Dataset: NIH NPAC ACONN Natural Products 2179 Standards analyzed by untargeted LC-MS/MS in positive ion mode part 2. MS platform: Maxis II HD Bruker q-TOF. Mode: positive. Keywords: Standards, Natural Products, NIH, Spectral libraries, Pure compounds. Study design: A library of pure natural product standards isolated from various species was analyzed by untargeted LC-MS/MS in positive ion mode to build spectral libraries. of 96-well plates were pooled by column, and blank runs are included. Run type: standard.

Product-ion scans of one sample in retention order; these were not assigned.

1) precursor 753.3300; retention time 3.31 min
# top [above 60% of base peak]
323.0892,338.1136,379.1530
# high [25-60%]
339.1146
# mid [5-25%]
109.0626,164.0885,179.0721,191.1082,241.1112,296.1136,313.1096,323.0456,324.0916,328.1328,343.1372,349.1695,367.1882,380.1541,380.2177,381.1490,388.1501,397.1790

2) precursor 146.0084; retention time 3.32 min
# top [above 60% of base peak]
86.9922,95.0094,95.9985,104.0140
# high [25-60%]
90.9484
# mid [5-25%]
69.9343,72.9344,74.0084,76.9954,77.9894,80.0111,80.9945,86.0022,86.9642,88.9712,97.0029,99.0052,107.0001,113.0232,116.0071,118.9030,124.9889

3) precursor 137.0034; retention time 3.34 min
# top [above 60% of base peak]
86.9930,95.0086,95.9988
# high [25-60%]
86.0038,104.0142
# mid [5-25%]
77.9873,78.0093,87.9294,97.0042,99.0031,116.0059,125.0116
# low [below 5%]
76.9983,85.0056,87.9896,89.0130,89.9120,90.0011,100.9889,107.9978,112.9672,119.9188

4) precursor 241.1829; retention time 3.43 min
# top [above 60% of base peak]
84.9587
# high [25-60%]
162.9739,180.9844,198.9936
# mid [5-25%]
79.0577,81.0694,91.0561,93.0763,95.0854,97.0673,102.9691,107.0862,109.1003,119.0639,120.9814,127.0741,134.9789,152.9892,158.0795,195.1768,204.8803,223.1741

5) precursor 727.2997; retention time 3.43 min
# top [above 60% of base peak]
727.2977
# high [25-60%]
416.2062
# mid [5-25%]
105.0326,145.0650,375.2157,417.2086,471.2022,489.2095,545.2403,593.2379,667.2800
# low [below 5%]
124.0378,289.1451,292.1566,314.1349,315.1464,330.1796,351.1537,356.1916,377.1573,429.1830,490.2183

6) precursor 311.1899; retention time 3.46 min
# top [above 60% of base peak]
76.9259,154.9432,172.9532,190.9623
# high [25-60%]
74.9319,113.0619,123.0422,145.1036,170.9574,179.1080,208.9739,232.9571,233.1540,293.1768
# mid [5-25%]
109.1008,139.9151,153.1229,168.0993,206.9371,247.1739,250.9663,311.1874

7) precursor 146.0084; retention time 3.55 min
# top [above 60% of base peak]
86.9904,95.0088
# high [25-60%]
86.0027,95.9993,104.0152,116.0087
# mid [5-25%]
70.9584,77.9861,91.9477,95.0963,102.9544,103.9883,108.0124,108.9589,116.9093,117.9133,120.9660,126.9692,136.9508
# low [below 5%]
104.8897,125.9570,134.9192

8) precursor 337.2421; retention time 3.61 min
# top [above 60% of base peak]
201.1653
# high [25-60%]
145.1013,159.1175
# mid [5-25%]
93.0695,95.0862,119.0863,123.0829,130.0769,131.0840,132.0911,133.1019,139.0776,157.0986,161.1336,171.1165,173.1344,186.1434,202.1705,205.1274,241.1946,301.2182,319.2256

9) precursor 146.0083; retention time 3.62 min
# top [above 60% of base peak]
95.0088
# high [25-60%]
86.0031,86.9925,104.0106
# mid [5-25%]
71.9580,74.9647,77.9868,81.9961,87.9925,90.9476,94.9851,95.9999,97.0034,100.9411,105.0646,113.0209,116.0060,116.0651,116.9101,117.9739,126.9803,129.0671

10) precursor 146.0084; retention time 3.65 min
# top [above 60% of base peak]
86.9936,95.0095,95.9997,104.0161
# mid [5-25%]
77.9872,79.0203,86.0047,88.0016,95.0569,97.0013,105.0197,115.9784,116.0070,119.9187,125.0139,131.0511,134.9187
# low [below 5%]
78.9211,88.9644,90.0033,96.9361,116.9095

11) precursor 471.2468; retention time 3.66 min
# top [above 60% of base peak]
203.1439
# high [25-60%]
215.1453,243.1748,255.1755,315.1974
# mid [5-25%]
79.0162,105.0715,131.0842,135.0815,147.0815,159.1179,161.0962,173.0968,175.1487,185.0967,185.1320,204.1496,233.1532,244.1802,245.1130,316.1996,393.2353

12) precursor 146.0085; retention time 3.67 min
# top [above 60% of base peak]
95.0091
# high [25-60%]
86.0061,95.9994
# mid [5-25%]
71.9416,73.9382,77.9921,86.0461,86.9928,87.9290,87.9930,90.9698,99.0075,103.9966,104.0131,106.9882,108.0110,116.0057,116.9103,125.0109,136.9570,146.0087
# low [below 5%]
112.9538
